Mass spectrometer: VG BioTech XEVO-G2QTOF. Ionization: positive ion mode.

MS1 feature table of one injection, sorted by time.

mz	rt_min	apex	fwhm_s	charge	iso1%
141.958	2.32	3.3e2	1	-	-
168.049	2.32	3.3e2	1	-	-
158.084	2.32	3.4e2	1	-	-
247.128	2.33	8.2e2	1	-	-
306.041	2.33	6.2e2	1	-	-
275.107	2.33	3.1e2	1	-	-
407.154	2.33	5.4e2	1	-	-
182.984	2.33	4.3e2	3	-	-
186.956	2.34	7.3e2	5	-	-
394.203	2.34	4.0e2	1	-	-
204.082	2.34	5.0e2	2	-	-
138.052	2.34	4.4e2	0	-	-
182.986	2.34	4.4e2	3	-	-
169.978	2.34	4.2e2	3	-	-
158.079	2.34	7.2e2	1	-	-
306.037	2.35	4.4e2	1	-	-
113.965	2.35	3.3e2	2	-	-
121.087	2.35	3.5e2	0	-	-
394.194	2.35	3.1e2	1	-	-
138.057	2.36	4.0e2	1	-	-
141.960	2.36	4.0e2	1	-	-
127.039	2.37	4.3e2	1	-	-
320.134	2.37	3.3e2	1	-	-
128.952	2.37	3.1e2	2	-	-
190.127	2.37	5.5e2	1	-	-
130.968	2.37	4.3e2	1	-	-
454.166	2.37	3.9e2	2	-	-
107.051	2.37	3.3e2	1	-	-
485.218	2.38	5.0e2	1	-	-
236.130	2.38	4.6e2	1	-	-
190.085	2.38	4.1e2	2	-	-
103.054	2.38	6.8e2	2	-	-
141.961	2.38	4.5e2	2	-	-
132.051	2.38	3.1e2	0	-	-
178.048	2.38	7.8e2	2	-	-
358.088	2.39	3.0e2	1	-	-
485.212	2.39	8.2e2	2	-	-
154.990	2.39	3.8e2	2	-	-
182.985	2.40	4.8e2	1	-	-
169.975	2.40	3.2e2	1	-	-
